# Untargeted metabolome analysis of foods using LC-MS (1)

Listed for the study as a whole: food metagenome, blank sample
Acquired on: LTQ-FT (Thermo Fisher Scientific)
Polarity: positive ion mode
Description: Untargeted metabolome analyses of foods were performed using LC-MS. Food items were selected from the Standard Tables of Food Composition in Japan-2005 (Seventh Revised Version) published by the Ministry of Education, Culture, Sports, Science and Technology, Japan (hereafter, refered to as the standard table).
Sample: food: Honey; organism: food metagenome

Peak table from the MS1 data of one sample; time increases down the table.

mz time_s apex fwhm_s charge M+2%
717.277 2923 1.5e4 12 - -
967.408 2923 1.1e4 42 - -
185.117 2923 9.3e3 27 - -
347.123 2926 3.6e4 23 - -
693.283 2926 2.5e4 12 - -
454.185 2926 2.3e4 23 - -
614.738 2926 1.7e4 413 - -
612.642 2926 1.4e4 48 - -
392.226 2926 8.7e3 62 - -
522.197 2926 6.5e3 57 - -
561.192 2929 1.4e4 88 - -
681.215 2933 2.3e4 18 - -
533.165 2933 2.0e4 21 - -
680.213 2933 7.4e3 31 - -
304.154 2937 3.2e4 24 - -
367.213 2937 8.4e3 76 - -
515.118 2941 1.2e4 18 - -
281.138 2944 4.6e4 28 1 -
255.195 2944 9.7e3 24 - -
287.221 2944 6.3e3 64 - -
471.139 2944 6.3e3 37 - -
290.232 2947 2.2e4 31 - -
295.187 2947 1.3e4 35 - -
962.234 2947 1.2e4 13 - -
1127.639 2947 8.2e3 23 - -
273.205 2950 1.9e4 21 - -
237.185 2950 1.2e4 35 - -
1122.336 2950 8.8e3 26 - -
205.089 2954 7.5e3 34 - -
405.098 2954 6.1e3 60 - -
349.185 2958 1.1e4 15 - -
630.234 2958 6.7e3 23 - -
363.164 2961 2.7e4 17 1 -
187.133 2961 1.8e4 21 - -
562.077 2961 7.3e3 18 - -
380.192 2961 7.1e3 20 - -
454.185 2965 3.4e4 22 1 -
289.071 2965 7.9e3 25 - -
345.153 2965 7.5e3 45 - -
334.222 2965 7.2e3 15 - -
